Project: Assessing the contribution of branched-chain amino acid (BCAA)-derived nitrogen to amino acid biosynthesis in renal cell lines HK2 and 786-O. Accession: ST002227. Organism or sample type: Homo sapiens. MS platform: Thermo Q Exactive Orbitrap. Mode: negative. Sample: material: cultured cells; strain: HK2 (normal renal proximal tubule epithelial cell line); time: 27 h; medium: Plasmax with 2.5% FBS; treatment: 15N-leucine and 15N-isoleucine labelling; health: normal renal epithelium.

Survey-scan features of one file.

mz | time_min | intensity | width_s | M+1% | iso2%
100.985 | 19.64 | 3.4e6 | 15 | - | -
96.969 | 19.64 | 1.1e6 | 17 | - | -
90.971 | 19.70 | 3.4e6 | 5 | - | -
96.969 | 19.81 | 1.0e6 | 7 | - | -
100.985 | 19.84 | 3.1e6 | 16 | - | -
94.993 | 19.84 | 1.8e6 | 11 | - | -
116.928 | 19.88 | 1.6e6 | 17 | - | -
90.971 | 19.92 | 3.6e6 | 32 | - | -
94.980 | 19.99 | 4.3e6 | 7 | - | -
94.993 | 20.01 | 1.9e6 | 10 | - | -
94.980 | 20.08 | 5.0e6 | 8 | - | -
96.969 | 20.08 | 1.0e6 | 13 | - | -
94.993 | 20.10 | 1.9e6 | 5 | - | -
101.060 | 20.18 | 1.2e6 | 49 | - | -
94.993 | 20.21 | 1.9e6 | 6 | - | -
94.980 | 20.25 | 4.7e6 | 18 | - | -
100.985 | 20.31 | 2.8e6 | 20 | - | -
94.993 | 20.34 | 2.0e6 | 8 | - | -
96.969 | 20.40 | 9.3e5 | 34 | - | -
94.993 | 20.44 | 2.0e6 | 8 | - | -
90.971 | 20.47 | 3.7e6 | 10 | - | -
90.971 | 20.53 | 3.7e6 | 8 | - | -
94.993 | 20.55 | 2.1e6 | 18 | - | -
94.980 | 20.71 | 4.6e6 | 9 | - | -
90.971 | 20.71 | 3.8e6 | 10 | - | -
90.971 | 20.75 | 3.8e6 | 5 | - | -
90.971 | 20.81 | 3.8e6 | 7 | - | -
116.928 | 20.83 | 2.7e6 | 51 | - | -
90.971 | 20.92 | 3.7e6 | 30 | - | -
100.985 | 20.97 | 2.6e6 | 25 | - | -
116.928 | 21.03 | 1.4e6 | 44 | - | -
94.980 | 21.10 | 4.7e6 | 24 | - | -
94.993 | 21.21 | 1.5e6 | 17 | - | -
94.980 | 21.34 | 4.9e6 | 26 | - | -
100.985 | 21.38 | 2.3e6 | 22 | - | -
90.971 | 21.40 | 1.9e6 | 21 | - | -
146.965 | 21.55 | 1.1e6 | 34 | - | -
105.936 | 21.62 | 1.1e6 | 35 | - | -
101.060 | 21.64 | 1.2e6 | 47 | - | -
94.993 | 21.68 | 8.9e5 | 5 | - | -
157.123 | 21.94 | 9.1e5 | 18 | - | -
146.965 | 21.97 | 1.0e6 | 12 | - | -
105.936 | 22.05 | 1.2e6 | 18 | - | -
94.980 | 22.16 | 4.2e6 | 7 | - | -
157.123 | 22.23 | 8.7e5 | 13 | - | -
105.936 | 22.44 | 1.3e6 | 12 | - | -
94.980 | 22.46 | 4.2e6 | 18 | - | -
143.107 | 22.78 | 8.8e5 | 75 | - | -
94.980 | 22.81 | 4.1e6 | 13 | - | -
157.123 | 22.91 | 9.0e5 | 9 | - | -
105.936 | 23.07 | 1.2e6 | 39 | - | -
94.980 | 23.15 | 4.1e6 | 9 | - | -
143.107 | 23.22 | 9.6e5 | 20 | - | -
157.123 | 23.24 | 8.7e5 | 7 | - | -
100.985 | 23.37 | 2.0e6 | 93 | - | -
94.980 | 23.52 | 4.3e6 | 25 | - | -
157.123 | 23.52 | 9.0e5 | 26 | - | -
105.936 | 23.65 | 1.2e6 | 58 | 1 | -
94.980 | 24.12 | 4.1e6 | 17 | - | -
157.123 | 24.12 | 8.8e5 | 12 | - | -
100.985 | 24.34 | 1.6e6 | 10 | - | -
105.936 | 24.40 | 1.1e6 | 21 | - | -
94.980 | 24.68 | 4.0e6 | 21 | - | -
